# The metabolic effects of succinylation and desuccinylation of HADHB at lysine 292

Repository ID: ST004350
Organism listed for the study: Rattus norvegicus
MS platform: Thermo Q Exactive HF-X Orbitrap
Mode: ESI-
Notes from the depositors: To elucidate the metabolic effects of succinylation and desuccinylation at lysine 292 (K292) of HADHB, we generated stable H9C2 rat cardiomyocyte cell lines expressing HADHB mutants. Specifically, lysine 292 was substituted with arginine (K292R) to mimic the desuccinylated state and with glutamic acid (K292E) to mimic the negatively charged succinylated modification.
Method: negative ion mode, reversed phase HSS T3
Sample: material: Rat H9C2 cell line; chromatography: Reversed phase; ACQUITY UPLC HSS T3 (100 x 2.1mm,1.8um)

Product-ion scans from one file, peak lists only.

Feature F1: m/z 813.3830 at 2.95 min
78.958 | 100 / 96.968 | 51 / 127.050 | 27 / 128.033 | 27 / 130.972 | 23 / 301.016 | 79 / 755.612 | 26 / 756.125 | 25 / 779.206 | 27

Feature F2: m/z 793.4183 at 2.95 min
78.958 | 80 / 96.968 | 56 / 113.035 | 35 / 127.050 | 37 / 128.033 | 68 / 143.043 | 34 / 186.154 | 28 / 301.016 | 100 / 364.889 | 28 / 388.745 | 31

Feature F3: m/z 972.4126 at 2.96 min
68.892 | 28 / 78.958 | 100 / 87.007 | 42 / 96.968 | 45 / 124.039 | 25 / 128.033 | 25 / 270.320 | 21 / 301.022 | 69 / 710.266 | 25

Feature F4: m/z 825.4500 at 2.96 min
66.076 | 32 / 78.958 | 100 / 92.927 | 41 / 96.969 | 45 / 116.071 | 66 / 128.033 | 40 / 301.011 | 94 / 815.324 | 34

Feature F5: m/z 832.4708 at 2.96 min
78.958 | 100 / 94.923 | 23 / 96.968 | 66 / 98.023 | 24 / 104.880 | 21 / 146.157 | 21 / 158.975 | 23 / 300.999 | 32 / 301.033 | 46 / 789.511 | 23

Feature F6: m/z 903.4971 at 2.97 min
78.958 | 100 / 96.968 | 78 / 127.051 | 42 / 128.035 | 36 / 134.044 | 35 / 221.932 | 37 / 301.033 | 79 / 460.529 | 35 / 811.067 | 37

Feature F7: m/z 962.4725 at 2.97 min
78.958 | 99 / 87.055 | 42 / 92.927 | 41 / 96.968 | 79 / 127.050 | 39 / 155.082 | 65 / 186.124 | 44 / 239.151 | 48 / 257.160 | 44 / 301.011 | 100

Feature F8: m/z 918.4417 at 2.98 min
78.958 | 100 / 96.968 | 76 / 113.034 | 20 / 127.050 | 35 / 128.033 | 34 / 301.027 | 89 / 580.148 | 25 / 604.485 | 28

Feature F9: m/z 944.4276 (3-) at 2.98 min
301.022 | 100 / 675.563 | 37 / 2026.640 | 42

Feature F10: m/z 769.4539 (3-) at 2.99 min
297.190 | 97 / 300.999 | 100 / 301.033 | 91 / 338.174 | 67 / 412.562 | 65 / 445.179 | 69 / 610.399 | 74 / 640.409 | 92 / 782.744 | 67 / 2284.092 | 74

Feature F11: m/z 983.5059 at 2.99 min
78.958 | 100 / 96.968 | 61 / 112.139 | 20 / 113.034 | 26 / 127.050 | 29 / 128.033 | 34 / 174.188 | 19 / 301.016 | 63 / 728.471 | 21 / 865.350 | 23

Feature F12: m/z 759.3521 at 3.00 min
78.958 | 96 / 96.008 | 44 / 96.968 | 73 / 128.035 | 45 / 130.062 | 100 / 281.196 | 32 / 301.033 | 65 / 450.234 | 68 / 534.065 | 33 / 722.889 | 35

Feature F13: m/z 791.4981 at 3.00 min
69.057 | 23 / 78.958 | 100 / 96.968 | 51 / 128.033 | 38 / 130.085 | 46 / 217.107 | 22 / 301.033 | 37 / 408.252 | 30 / 705.535 | 24 / 755.032 | 23

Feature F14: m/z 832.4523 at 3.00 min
78.958 | 100 / 96.968 | 76 / 128.035 | 51 / 130.019 | 32 / 298.675 | 34 / 301.011 | 95 / 444.012 | 33 / 537.902 | 41 / 643.640 | 35

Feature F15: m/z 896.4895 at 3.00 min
78.958 | 100 / 96.969 | 59 / 128.035 | 36 / 301.005 | 78

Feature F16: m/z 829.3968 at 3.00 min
78.958 | 100 / 96.968 | 28 / 117.015 | 12 / 128.035 | 13 / 172.905 | 12 / 175.107 | 12 / 200.775 | 13 / 301.022 | 42 / 388.679 | 12 / 656.721 | 13

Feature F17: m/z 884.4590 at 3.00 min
78.958 | 100 / 88.039 | 34 / 96.968 | 80 / 113.071 | 35 / 128.035 | 63 / 130.062 | 35 / 255.728 | 34 / 300.999 | 65 / 301.039 | 73 / 873.080 | 38

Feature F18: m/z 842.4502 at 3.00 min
78.958 | 100 / 96.968 | 49 / 128.035 | 46 / 145.098 | 29 / 192.186 | 27 / 212.957 | 26 / 222.124 | 48 / 240.134 | 41 / 301.027 | 99 / 366.314 | 28

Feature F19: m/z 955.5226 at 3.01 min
78.958 | 100 / 96.968 | 73 / 109.039 | 32 / 128.035 | 49 / 218.221 | 37 / 294.194 | 77 / 301.011 | 61 / 312.201 | 46 / 893.224 | 31

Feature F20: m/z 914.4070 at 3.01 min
78.958 | 94 / 92.927 | 49 / 96.959 | 46 / 96.968 | 100 / 111.033 | 36 / 127.050 | 34 / 128.033 | 84 / 301.027 | 100 / 556.984 | 39

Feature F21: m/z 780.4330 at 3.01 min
78.958 | 100 / 96.009 | 45 / 96.968 | 50 / 127.051 | 28 / 131.851 | 28 / 145.061 | 33 / 170.058 | 28 / 248.968 | 29 / 301.022 | 92 / 778.740 | 32

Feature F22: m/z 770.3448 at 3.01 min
78.958 | 70 / 96.008 | 30 / 96.968 | 74 / 127.050 | 67 / 128.035 | 57 / 169.098 | 32 / 297.196 | 37 / 301.016 | 100 / 502.324 | 34 / 582.586 | 30

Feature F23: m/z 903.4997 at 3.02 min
78.958 | 100 / 96.008 | 41 / 96.968 | 51 / 127.050 | 39 / 128.035 | 54 / 145.096 | 71 / 300.999 | 43 / 301.033 | 40 / 312.166 | 35 / 815.449 | 39

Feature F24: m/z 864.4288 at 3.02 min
78.958 | 96 / 83.054 | 39 / 92.927 | 53 / 96.968 | 83 / 128.033 | 57 / 301.022 | 100 / 471.391 | 43

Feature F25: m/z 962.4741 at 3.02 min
78.958 | 97 / 96.968 | 100 / 128.035 | 46 / 158.925 | 30 / 289.770 | 26 / 301.011 | 95 / 334.388 | 32 / 748.967 | 32

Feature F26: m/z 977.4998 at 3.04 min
78.958 | 100 / 96.959 | 29 / 96.968 | 46 / 127.050 | 35 / 128.035 | 45 / 198.153 | 30 / 301.011 | 57 / 301.044 | 48 / 403.216 | 35

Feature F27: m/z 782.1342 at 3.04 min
78.958 | 100 / 92.927 | 9 / 96.968 | 25 / 128.035 | 12 / 134.046 | 16 / 150.979 | 14 / 158.925 | 18 / 174.981 | 10 / 241.072 | 15 / 301.005 | 10

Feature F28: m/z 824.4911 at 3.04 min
78.958 | 98 / 96.008 | 53 / 96.968 | 61 / 127.050 | 35 / 128.035 | 100 / 222.124 | 61 / 240.134 | 53 / 301.005 | 83 / 301.039 | 44 / 508.397 | 33

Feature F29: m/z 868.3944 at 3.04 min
78.958 | 100 / 96.968 | 83 / 109.016 | 42 / 127.050 | 46 / 128.033 | 88 / 141.066 | 47 / 188.863 | 40 / 301.005 | 92 / 301.039 | 60 / 417.006 | 43

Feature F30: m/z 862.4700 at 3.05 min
78.958 | 90 / 96.968 | 67 / 154.980 | 29 / 158.032 | 31 / 174.889 | 31 / 219.772 | 36 / 294.194 | 64 / 301.011 | 100 / 464.287 | 41 / 513.106 | 32

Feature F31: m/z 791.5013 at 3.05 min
78.958 | 100 / 92.927 | 31 / 96.960 | 25 / 96.968 | 59 / 114.138 | 30 / 128.035 | 27 / 206.821 | 29 / 217.107 | 38 / 300.999 | 67

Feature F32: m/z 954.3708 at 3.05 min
78.958 | 100 / 96.008 | 41 / 96.959 | 40 / 96.968 | 68 / 128.035 | 66 / 206.936 | 29 / 235.249 | 29 / 301.027 | 99 / 451.755 | 28 / 803.948 | 31

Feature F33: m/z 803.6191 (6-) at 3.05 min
355.230 | 20 / 429.990 | 25 / 448.007 | 100 / 539.365 | 26 / 596.382 | 57 / 779.417 | 23 / 779.954 | 20 / 794.440 | 29 / 794.921 | 39 / 3582.123 | 22

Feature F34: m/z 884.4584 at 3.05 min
78.958 | 100 / 88.039 | 80 / 96.008 | 45 / 96.959 | 38 / 96.968 | 53 / 127.050 | 45 / 128.035 | 38 / 201.087 | 36 / 301.027 | 99 / 525.543 | 32

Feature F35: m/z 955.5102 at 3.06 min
78.958 | 85 / 96.008 | 39 / 96.968 | 100 / 109.016 | 57 / 133.030 | 30 / 166.086 | 45 / 183.113 | 36 / 294.194 | 65 / 301.005 | 67 / 312.201 | 88

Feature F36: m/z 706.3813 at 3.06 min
78.958 | 100 / 96.008 | 43 / 96.968 | 38 / 113.034 | 37 / 128.033 | 84 / 169.098 | 32 / 170.091 | 33 / 205.095 | 31 / 300.205 | 34 / 301.033 | 82

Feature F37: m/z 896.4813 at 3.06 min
78.958 | 70 / 96.968 | 52 / 128.035 | 46 / 145.096 | 51 / 169.098 | 27 / 220.151 | 31 / 246.013 | 31 / 301.022 | 100 / 511.960 | 33

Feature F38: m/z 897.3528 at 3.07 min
78.958 | 100 / 96.968 | 55 / 128.035 | 52 / 166.916 | 32 / 204.843 | 31 / 206.872 | 27 / 297.047 | 31 / 300.999 | 63 / 784.699 | 29 / 870.731 | 31

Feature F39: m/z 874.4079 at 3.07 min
78.958 | 100 / 96.968 | 47 / 113.034 | 35 / 116.870 | 28 / 128.035 | 55 / 240.082 | 68 / 258.093 | 56 / 301.022 | 71

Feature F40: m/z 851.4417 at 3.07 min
59.887 | 25 / 78.958 | 100 / 96.968 | 62 / 301.005 | 65 / 301.039 | 24 / 323.777 | 25 / 494.748 | 25 / 579.204 | 28

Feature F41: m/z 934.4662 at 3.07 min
78.958 | 83 / 96.968 | 74 / 128.035 | 42 / 301.016 | 100 / 398.349 | 28 / 551.855 | 31

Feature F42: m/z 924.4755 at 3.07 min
78.958 | 100 / 96.026 | 30 / 96.968 | 75 / 128.035 | 49 / 175.065 | 29 / 187.098 | 31 / 237.751 | 31 / 301.033 | 45

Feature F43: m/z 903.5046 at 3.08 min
78.958 | 95 / 96.959 | 31 / 96.968 | 76 / 103.015 | 32 / 113.035 | 29 / 194.827 | 27 / 280.141 | 28 / 301.016 | 100 / 472.514 | 32 / 815.424 | 35

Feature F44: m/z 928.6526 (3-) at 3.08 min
201.099 | 100 / 214.093 | 27 / 245.124 | 26 / 301.005 | 67 / 301.039 | 40 / 312.130 | 73 / 809.655 | 35

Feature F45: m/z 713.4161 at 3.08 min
78.958 | 100 / 96.008 | 35 / 96.968 | 46 / 113.071 | 29 / 128.035 | 61 / 145.096 | 78 / 209.091 | 82 / 301.011 | 73 / 355.194 | 46 / 476.464 | 32

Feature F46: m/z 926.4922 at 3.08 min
78.958 | 100 / 92.927 | 31 / 96.968 | 71 / 127.050 | 53 / 155.022 | 30 / 174.109 | 33 / 189.904 | 31 / 301.005 | 84 / 301.044 | 32 / 347.065 | 32

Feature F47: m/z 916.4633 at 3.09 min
78.958 | 100 / 96.959 | 37 / 96.968 | 100 / 128.033 | 45 / 301.005 | 89 / 373.462 | 45 / 496.157 | 34 / 520.166 | 43

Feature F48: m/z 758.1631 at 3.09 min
72.944 | 9 / 78.958 | 100 / 96.968 | 41 / 110.150 | 9 / 128.035 | 18 / 266.011 | 11 / 300.999 | 21 / 301.033 | 13 / 359.853 | 11 / 447.284 | 11

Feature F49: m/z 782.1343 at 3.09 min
78.958 | 100 / 96.968 | 43 / 128.035 | 20 / 134.046 | 19 / 150.979 | 12 / 158.923 | 21 / 241.072 | 21 / 300.999 | 14 / 301.039 | 12 / 410.109 | 8

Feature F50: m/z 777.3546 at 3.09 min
78.958 | 100 / 96.959 | 38 / 96.968 | 53 / 127.051 | 59 / 301.005 | 71 / 301.039 | 39 / 316.890 | 33 / 437.074 | 32

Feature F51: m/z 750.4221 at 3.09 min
78.958 | 82 / 96.968 | 100 / 230.177 | 6 / 301.005 | 11 / 301.033 | 8 / 312.949 | 6 / 363.992 | 7 / 400.405 | 6 / 727.712 | 6 / 745.196 | 8

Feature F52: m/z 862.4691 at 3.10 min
64.925 | 27 / 78.958 | 100 / 83.061 | 33 / 96.968 | 76 / 128.035 | 46 / 230.015 | 30 / 250.068 | 33 / 267.095 | 30 / 301.022 | 93 / 843.369 | 31

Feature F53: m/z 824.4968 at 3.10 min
78.958 | 100 / 96.008 | 47 / 96.968 | 37 / 127.050 | 43 / 128.033 | 85 / 222.124 | 82 / 240.134 | 51 / 292.833 | 32 / 300.999 | 65 / 301.039 | 52

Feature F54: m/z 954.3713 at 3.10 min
78.958 | 97 / 96.008 | 35 / 96.959 | 40 / 96.968 | 100 / 127.050 | 42 / 128.035 | 87 / 296.855 | 33 / 301.005 | 100 / 301.044 | 33 / 420.817 | 35

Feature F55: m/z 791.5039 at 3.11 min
78.958 | 100 / 96.065 | 27 / 96.959 | 32 / 96.969 | 45 / 127.050 | 47 / 128.035 | 47 / 301.005 | 73 / 301.039 | 35 / 357.382 | 28 / 690.237 | 29

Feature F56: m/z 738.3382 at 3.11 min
78.958 | 100 / 95.127 | 30 / 96.969 | 77 / 128.035 | 39 / 130.087 | 32 / 170.093 | 39 / 241.164 | 52 / 300.999 | 36 / 301.027 | 44 / 324.843 | 26

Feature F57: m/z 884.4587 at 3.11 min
78.958 | 90 / 96.008 | 31 / 96.968 | 53 / 115.121 | 29 / 128.035 | 57 / 231.068 | 52 / 301.022 | 100 / 488.337 | 26 / 720.412 | 26

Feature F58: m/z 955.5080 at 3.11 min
78.958 | 96 / 92.927 | 56 / 96.959 | 32 / 96.968 | 100 / 109.016 | 32 / 128.033 | 37 / 301.039 | 61 / 461.220 | 32 / 606.292 | 32 / 872.637 | 33

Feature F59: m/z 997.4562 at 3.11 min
78.958 | 78 / 96.968 | 72 / 113.035 | 45 / 113.071 | 46 / 127.051 | 66 / 128.035 | 69 / 175.053 | 36 / 276.048 | 36 / 301.022 | 100 / 819.338 | 40

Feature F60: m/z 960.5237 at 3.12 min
78.958 | 89 / 96.959 | 35 / 96.968 | 74 / 127.050 | 100 / 128.035 | 76 / 145.096 | 27 / 186.124 | 66 / 301.005 | 47 / 301.039 | 32 / 516.240 | 32

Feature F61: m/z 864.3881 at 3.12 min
64.036 | 25 / 78.958 | 82 / 86.030 | 26 / 92.927 | 27 / 96.969 | 38 / 113.071 | 25 / 128.035 | 28 / 301.016 | 100 / 369.290 | 26 / 845.846 | 40

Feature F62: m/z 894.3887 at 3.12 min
78.958 | 100 / 86.059 | 26 / 96.968 | 77 / 107.999 | 29 / 127.051 | 34 / 128.035 | 60 / 301.005 | 62 / 577.145 | 31 / 645.185 | 33

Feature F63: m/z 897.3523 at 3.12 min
78.958 | 56 / 96.968 | 43 / 128.035 | 33 / 153.066 | 31 / 171.076 | 100 / 184.107 | 34 / 275.837 | 33 / 300.999 | 60 / 301.039 | 50 / 540.536 | 35

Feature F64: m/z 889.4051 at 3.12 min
78.958 | 100 / 96.968 | 47 / 109.039 | 26 / 128.035 | 59 / 134.046 | 28 / 185.076 | 27 / 227.048 | 29 / 301.005 | 89 / 334.736 | 30

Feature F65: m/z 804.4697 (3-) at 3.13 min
226.118 | 34 / 301.016 | 74 / 312.949 | 84 / 429.990 | 61 / 448.006 | 100 / 720.412 | 37 / 768.484 | 42 / 769.422 | 81 / 786.448 | 36 / 867.513 | 34

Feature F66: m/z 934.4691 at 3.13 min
71.995 | 22 / 78.958 | 100 / 96.968 | 56 / 130.085 | 23 / 300.999 | 43 / 301.033 | 51

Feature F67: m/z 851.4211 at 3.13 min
78.958 | 100 / 92.927 | 45 / 96.968 | 64 / 128.035 | 40 / 191.010 | 33 / 194.906 | 37 / 301.016 | 81 / 529.929 | 33 / 565.361 | 32

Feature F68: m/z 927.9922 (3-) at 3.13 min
201.096 | 79 / 229.522 | 30 / 301.005 | 100 / 312.130 | 38

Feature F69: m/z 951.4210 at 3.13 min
78.958 | 100 / 96.008 | 54 / 96.968 | 65 / 113.035 | 48 / 127.050 | 65 / 128.035 | 56 / 301.027 | 97 / 370.145 | 41 / 455.009 | 39 / 613.161 | 44

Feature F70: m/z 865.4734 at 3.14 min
78.958 | 95 / 91.872 | 30 / 96.968 | 63 / 128.033 | 49 / 197.187 | 33 / 301.011 | 100 / 301.050 | 34 / 354.090 | 35 / 523.236 | 31 / 528.140 | 35

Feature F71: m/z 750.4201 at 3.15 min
78.958 | 60 / 88.039 | 6 / 96.968 | 100 / 128.033 | 8 / 300.999 | 12 / 493.522 | 7 / 541.360 | 6 / 685.376 | 7 / 696.706 | 7

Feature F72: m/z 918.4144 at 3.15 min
78.958 | 68 / 96.959 | 26 / 96.968 | 69 / 127.051 | 38 / 128.035 | 100 / 205.060 | 25 / 301.022 | 88 / 714.512 | 30 / 815.299 | 30

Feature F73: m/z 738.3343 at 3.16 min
78.958 | 100 / 96.968 | 75 / 128.035 | 36 / 144.115 | 35 / 170.091 | 39 / 237.862 | 38 / 241.168 | 59 / 301.022 | 93 / 372.210 | 36 / 728.872 | 36

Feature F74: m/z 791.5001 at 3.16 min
78.958 | 100 / 96.968 | 44 / 128.035 | 37 / 212.947 | 32 / 217.107 | 43 / 301.033 | 94 / 384.210 | 36 / 462.221 | 29 / 514.832 | 30 / 565.520 | 31

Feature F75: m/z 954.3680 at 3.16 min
78.958 | 83 / 96.969 | 67 / 98.024 | 38 / 113.035 | 61 / 128.035 | 61 / 144.077 | 28 / 153.029 | 34 / 301.016 | 100

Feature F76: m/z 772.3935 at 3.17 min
78.958 | 74 / 96.968 | 65 / 113.035 | 65 / 127.050 | 63 / 128.035 | 74 / 166.061 | 38 / 169.098 | 43 / 209.094 | 40 / 301.011 | 100 / 314.182 | 42

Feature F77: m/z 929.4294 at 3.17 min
78.958 | 100 / 96.008 | 27 / 96.968 | 57 / 247.799 | 24 / 301.016 | 81 / 542.484 | 24 / 554.635 | 28

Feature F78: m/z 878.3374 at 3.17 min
78.958 | 82 / 88.039 | 100 / 96.968 | 79 / 127.050 | 69 / 128.035 | 89 / 142.060 | 47 / 143.045 | 90 / 301.011 | 88 / 539.284 | 61 / 573.265 | 51

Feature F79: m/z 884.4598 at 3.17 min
78.958 | 99 / 92.927 | 31 / 96.968 | 78 / 128.035 | 47 / 176.129 | 30 / 224.268 | 29 / 231.068 | 41 / 301.011 | 100 / 301.044 | 39

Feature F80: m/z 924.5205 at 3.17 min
78.958 | 100 / 96.969 | 89 / 128.035 | 30 / 164.832 | 24 / 208.108 | 29 / 224.110 | 30 / 301.022 | 78 / 395.928 | 29 / 421.253 | 29

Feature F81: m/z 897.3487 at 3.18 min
78.958 | 100 / 96.968 | 89 / 128.035 | 46 / 201.090 | 42 / 300.999 | 78 / 301.039 | 72 / 322.766 | 37 / 618.212 | 36

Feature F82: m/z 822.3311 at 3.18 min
78.958 | 100 / 92.927 | 18 / 96.968 | 44 / 128.035 | 27 / 158.925 | 21 / 161.006 | 19 / 163.823 | 17 / 300.999 | 35 / 451.374 | 21

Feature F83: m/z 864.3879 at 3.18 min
78.958 | 63 / 92.927 | 36 / 96.968 | 60 / 114.018 | 30 / 128.035 | 40 / 184.072 | 54 / 301.022 | 100 / 391.209 | 28 / 429.168 | 28 / 487.539 | 28

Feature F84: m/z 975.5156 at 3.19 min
78.958 | 66 / 92.927 | 45 / 96.969 | 75 / 99.854 | 35 / 205.901 | 34 / 299.803 | 39 / 301.027 | 100 / 321.673 | 34 / 436.525 | 31 / 937.414 | 36

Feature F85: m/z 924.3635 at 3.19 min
78.958 | 100 / 96.008 | 32 / 96.968 | 69 / 128.035 | 58 / 161.028 | 29 / 184.107 | 44 / 209.091 | 37 / 219.835 | 32 / 301.005 | 74 / 406.794 | 33

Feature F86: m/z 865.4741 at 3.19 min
78.958 | 100 / 96.969 | 76 / 99.018 | 38 / 127.050 | 40 / 145.956 | 34 / 158.925 | 39 / 246.843 | 37 / 300.999 | 64 / 301.039 | 80 / 372.172 | 37

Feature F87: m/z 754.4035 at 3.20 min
78.958 | 62 / 96.968 | 41 / 104.938 | 14 / 128.033 | 100 / 141.066 | 30 / 167.046 | 17 / 218.041 | 17 / 225.089 | 24 / 301.016 | 59

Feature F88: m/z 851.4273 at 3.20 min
78.958 | 100 / 96.968 | 46 / 128.035 | 38 / 132.171 | 29 / 169.095 | 30 / 178.802 | 32 / 300.999 | 43 / 301.033 | 66 / 507.746 | 29

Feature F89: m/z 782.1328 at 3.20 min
66.078 | 7 / 78.958 | 100 / 96.969 | 19 / 128.035 | 8 / 134.046 | 14 / 158.925 | 23 / 241.072 | 18 / 295.902 | 9 / 301.016 | 29 / 463.011 | 8

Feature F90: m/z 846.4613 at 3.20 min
78.958 | 40 / 96.968 | 28 / 113.116 | 16 / 128.035 | 100 / 301.033 | 39 / 828.452 | 20

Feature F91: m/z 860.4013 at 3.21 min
78.958 | 95 / 96.968 | 75 / 113.034 | 39 / 113.071 | 49 / 220.105 | 43 / 240.170 | 37 / 254.996 | 34 / 294.183 | 33 / 301.005 | 100 / 301.044 | 51

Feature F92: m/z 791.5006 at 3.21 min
78.958 | 100 / 96.969 | 76 / 128.035 | 59 / 217.111 | 67 / 300.999 | 80 / 301.039 | 83 / 344.703 | 38 / 596.852 | 39

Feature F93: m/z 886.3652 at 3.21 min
71.077 | 35 / 78.958 | 100 / 96.968 | 98 / 128.035 | 57 / 130.087 | 45 / 301.016 | 99

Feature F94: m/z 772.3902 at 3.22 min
78.958 | 100 / 92.927 | 42 / 96.968 | 58 / 127.050 | 35 / 128.035 | 65 / 144.847 | 29 / 163.034 | 36 / 301.016 | 98 / 371.294 | 33 / 593.004 | 32

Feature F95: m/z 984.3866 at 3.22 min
78.958 | 100 / 96.968 | 56 / 113.071 | 41 / 116.927 | 37 / 127.051 | 43 / 128.035 | 81 / 153.066 | 45 / 301.039 | 52 / 591.210 | 36 / 825.312 | 35

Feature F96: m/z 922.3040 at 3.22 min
78.958 | 65 / 96.968 | 45 / 114.055 | 100 / 125.034 | 35 / 127.050 | 65 / 144.077 | 36 / 301.022 | 89 / 746.552 | 33

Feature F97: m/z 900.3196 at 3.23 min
78.958 | 57 / 96.968 | 50 / 128.035 | 39 / 167.044 | 57 / 236.064 | 57 / 294.069 | 55 / 301.027 | 73 / 326.040 | 94 / 328.059 | 100 / 435.070 | 24

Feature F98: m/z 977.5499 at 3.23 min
78.958 | 100 / 88.039 | 74 / 96.008 | 37 / 96.969 | 77 / 113.071 | 44 / 128.035 | 39 / 153.066 | 36 / 158.092 | 37 / 301.005 | 99 / 301.044 | 47

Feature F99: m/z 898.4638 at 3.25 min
75.985 | 39 / 78.060 | 39 / 78.958 | 100 / 82.022 | 35 / 96.968 | 52 / 119.921 | 33 / 128.033 | 40 / 225.859 | 30 / 300.994 | 43 / 301.027 | 79

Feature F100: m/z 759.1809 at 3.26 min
78.958 | 100 / 96.008 | 47 / 96.969 | 34 / 113.035 | 35 / 127.050 | 38 / 128.035 | 97 / 143.045 | 44 / 144.077 | 40 / 301.033 | 54 / 488.557 | 36

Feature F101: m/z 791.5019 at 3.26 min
78.958 | 100 / 96.968 | 39 / 128.035 | 62 / 217.107 | 54 / 254.276 | 34 / 301.011 | 78 / 318.965 | 35 / 408.243 | 36 / 466.561 | 35 / 510.967 | 34

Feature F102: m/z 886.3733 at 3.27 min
78.958 | 100 / 96.959 | 50 / 96.968 | 35 / 127.050 | 35 / 128.035 | 35 / 130.087 | 32 / 300.999 | 70 / 301.039 | 56 / 566.821 | 36 / 572.779 | 35

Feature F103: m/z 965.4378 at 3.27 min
78.958 | 90 / 96.959 | 36 / 96.968 | 77 / 127.050 | 64 / 128.035 | 60 / 167.046 | 36 / 184.072 | 47 / 301.022 | 100 / 333.922 | 35 / 804.242 | 36

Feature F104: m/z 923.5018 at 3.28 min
78.958 | 70 / 96.968 | 49 / 125.035 | 39 / 127.050 | 95 / 128.033 | 58 / 145.061 | 55 / 209.094 | 41 / 301.022 | 100 / 355.158 | 36 / 860.208 | 35

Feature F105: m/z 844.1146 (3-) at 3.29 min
186.088 | 36 / 294.937 | 28 / 301.011 | 49 / 314.147 | 100 / 408.013 | 67 / 429.990 | 43 / 611.096 | 30 / 749.429 | 77 / 779.417 | 55 / 844.106 | 44

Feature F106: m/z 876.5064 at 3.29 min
78.958 | 61 / 96.968 | 50 / 109.039 | 27 / 128.033 | 43 / 130.085 | 75 / 145.096 | 29 / 301.022 | 100 / 470.020 | 30 / 726.155 | 32

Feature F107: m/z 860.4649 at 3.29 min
78.958 | 100 / 96.008 | 51 / 96.969 | 86 / 145.096 | 49 / 152.070 | 44 / 263.119 | 39 / 301.005 | 97 / 301.039 | 53 / 836.289 | 40 / 851.366 | 43

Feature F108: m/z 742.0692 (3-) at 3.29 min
240.135 | 40 / 314.218 | 48 / 356.239 | 100 / 357.242 | 37 / 408.013 | 40 / 470.281 | 32 / 471.281 | 27 / 475.071 | 25 / 525.297 | 31 / 994.493 | 27

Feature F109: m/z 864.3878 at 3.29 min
78.958 | 89 / 96.968 | 46 / 127.050 | 48 / 128.035 | 65 / 134.046 | 39 / 166.061 | 41 / 184.072 | 76 / 301.022 | 100 / 313.127 | 39 / 832.898 | 33

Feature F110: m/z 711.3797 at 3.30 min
78.958 | 90 / 96.008 | 50 / 96.968 | 65 / 98.023 | 34 / 127.050 | 78 / 128.035 | 100 / 130.062 | 41 / 130.085 | 57 / 145.061 | 64 / 301.005 | 82

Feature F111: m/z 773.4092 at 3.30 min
78.958 | 97 / 96.968 | 75 / 97.909 | 31 / 128.035 | 100 / 130.085 | 32 / 178.044 | 35 / 301.005 | 91 / 301.039 | 43 / 325.983 | 34

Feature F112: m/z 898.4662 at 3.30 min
75.998 | 30 / 76.882 | 32 / 78.958 | 100 / 93.003 | 30 / 96.968 | 52 / 114.018 | 31 / 128.035 | 47 / 176.935 | 39 / 186.124 | 35 / 301.022 | 96

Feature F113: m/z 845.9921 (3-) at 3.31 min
184.072 | 96 / 212.103 | 43 / 219.078 | 33 / 301.011 | 63 / 338.168 | 100 / 347.134 | 42 / 607.351 | 44 / 778.436 | 61 / 779.463 | 30 / 834.474 | 52

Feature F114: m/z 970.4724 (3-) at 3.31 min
296.948 | 41 / 300.994 | 50 / 301.027 | 86 / 399.830 | 43 / 495.020 | 49 / 557.055 | 47 / 899.447 | 90 / 899.939 | 100 / 1221.390 | 44 / 2510.190 | 61

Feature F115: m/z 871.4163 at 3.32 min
78.958 | 89 / 96.008 | 67 / 96.968 | 100 / 127.050 | 79 / 128.035 | 50 / 166.061 | 82 / 167.081 | 59 / 170.093 | 57 / 229.806 | 48 / 300.999 | 73

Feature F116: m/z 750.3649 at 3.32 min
78.958 | 100 / 92.927 | 38 / 96.968 | 68 / 127.050 | 51 / 128.033 | 65 / 214.089 | 29 / 300.999 | 52 / 578.741 | 39

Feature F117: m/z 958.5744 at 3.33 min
78.958 | 100 / 96.968 | 58 / 111.916 | 36 / 113.071 | 34 / 130.085 | 83 / 165.087 | 34 / 190.792 | 36 / 301.005 | 95 / 627.355 | 43

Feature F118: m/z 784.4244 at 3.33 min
78.958 | 100 / 96.968 | 26 / 120.968 | 18 / 134.046 | 11 / 138.979 | 20 / 158.925 | 20 / 272.959 | 6 / 346.053 | 12 / 394.081 | 21 / 437.082 | 16
